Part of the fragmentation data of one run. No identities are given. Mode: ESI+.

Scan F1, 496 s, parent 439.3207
60.0447 27%
69.0700 98%
81.0699 77%
83.0855 36%
85.0648 63%
93.0699 31%
95.0855 81%
107.0855 41%
109.1012 53%
113.0597 29%
119.0856 23%
121.1012 60%
123.1168 32%
135.1168 26%
147.1168 24%
149.1325 25%
165.0910 55%
175.1481 27%
203.1066 26%
301.2164 25%
421.3133 35%
439.3238 100%

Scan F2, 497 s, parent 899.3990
236.0892 6%
336.0764 6%
364.0711 10%
412.1567 35%
421.1416 11%
438.1440 21%
440.1884 10%
442.2042 10%
447.1191 7%
448.1282 8%
465.1316 81%
466.1345 11%
483.2058 8%
485.2218 7%
609.2609 100%
610.2638 23%
637.2924 29%
638.2951 7%
680.3104 92%
681.3132 23%
702.2913 6%
899.3918 24%

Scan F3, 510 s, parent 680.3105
147.1169 7%
270.0422 10%
288.0527 9%
336.0764 10%
364.0718 15%
391.0544 7%
412.1568 41%
421.1416 14%
438.1441 23%
440.1898 13%
442.2041 10%
447.1200 14%
448.1283 11%
465.1318 100%
466.1345 12%
483.2069 10%
485.2227 7%
512.2083 8%
609.2614 87%
610.2644 20%
637.2933 25%
680.3107 38%

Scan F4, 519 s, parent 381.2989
55.0546 19%
57.0702 18%
67.0544 29%
69.0700 67%
71.0856 12%
79.0542 8%
81.0699 71%
83.0855 48%
93.0699 17%
95.0855 50%
97.1012 29%
107.0855 15%
109.1012 26%
111.1169 11%
121.1012 27%
123.1169 11%
135.1169 23%
145.1013 7%
149.1325 12%
178.0861 9%
265.2527 18%
381.3024 100%

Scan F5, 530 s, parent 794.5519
67.0543 2%
69.0700 1%
81.0699 3%
86.0964 3%
93.0699 1%
95.0855 3%
104.1071 7%
109.1012 2%
184.0735 32%
220.0945 93%
221.0979 6%
277.2161 2%
301.2139 4%
319.2242 100%
320.2277 10%
321.2390 1%
516.3298 45%
517.3329 8%
579.4382 5%
597.4490 63%
598.4523 16%
794.5534 35%

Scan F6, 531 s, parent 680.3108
147.1169 8%
270.0423 10%
288.0524 9%
336.0763 9%
364.0717 13%
391.0554 7%
412.1568 40%
421.1418 14%
438.1440 23%
440.1889 13%
442.2036 12%
447.1188 13%
448.1276 11%
465.1317 100%
466.1349 13%
483.2064 11%
485.2234 9%
609.2610 97%
610.2644 21%
637.2927 29%
638.2972 7%
680.3104 44%

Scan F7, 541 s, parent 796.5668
60.0810 2%
67.0543 2%
81.0699 2%
86.0964 10%
95.0855 2%
104.1070 2%
109.1012 1%
121.1013 1%
124.9998 4%
135.1169 1%
184.0734 100%
185.0769 3%
220.0944 13%
243.2110 1%
261.2213 3%
319.2241 1%
321.2398 10%
322.2431 1%
518.3444 2%
599.4645 22%
600.4678 5%
796.5646 13%

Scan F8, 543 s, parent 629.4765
67.0544 67%
71.0856 68%
81.0699 77%
91.0539 35%
93.0699 46%
95.0855 64%
99.0805 74%
107.0855 39%
109.1012 43%
121.1012 38%
133.1012 86%
135.1168 34%
141.0910 89%
159.1168 49%
177.1274 43%
179.1066 59%
257.1899 29%
275.2005 100%
293.2111 37%
337.2735 62%
581.4536 36%
629.4682 81%

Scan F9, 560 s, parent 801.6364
62.0603 19%
67.0544 2%
69.0700 1%
81.0699 3%
83.0855 1%
86.0964 3%
95.0855 3%
97.1013 1%
98.0599 1%
107.0855 1%
109.1011 2%
123.1167 1%
124.9998 1%
184.0733 30%
185.0770 4%
198.1125 9%
306.2790 100%
307.2831 14%
324.2894 17%
325.2941 2%

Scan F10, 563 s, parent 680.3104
147.1168 7%
270.0424 9%
288.0530 8%
336.0765 9%
364.0715 11%
391.0548 8%
412.1569 36%
421.1417 15%
438.1443 24%
440.1891 11%
442.2041 9%
447.1194 13%
448.1279 10%
465.1317 100%
466.1344 12%
483.2061 11%
485.2240 8%
609.2612 99%
610.2644 22%
637.2929 31%
638.2965 8%
680.3105 48%

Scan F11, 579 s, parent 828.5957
67.0544 2%
69.0700 2%
71.0857 2%
74.0964 2%
81.0700 3%
95.0855 3%
109.1012 2%
145.0284 2%
177.0547 9%
184.0738 2%
196.0966 2%
220.0945 48%
221.0982 3%
283.2632 2%
284.2664 2%
306.2793 6%
313.2738 2%
319.2243 14%
375.2505 7%
631.4902 100%
632.4935 25%
828.5955 50%

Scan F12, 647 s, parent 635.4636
163.0365 7%
495.4172 30%
496.4210 6%
635.4639 100%

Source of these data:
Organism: Alternaria
MS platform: Q Exactive
Sample: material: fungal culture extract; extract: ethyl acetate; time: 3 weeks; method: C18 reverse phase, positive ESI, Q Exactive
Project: Chemical and Genetic Fungal Diversity
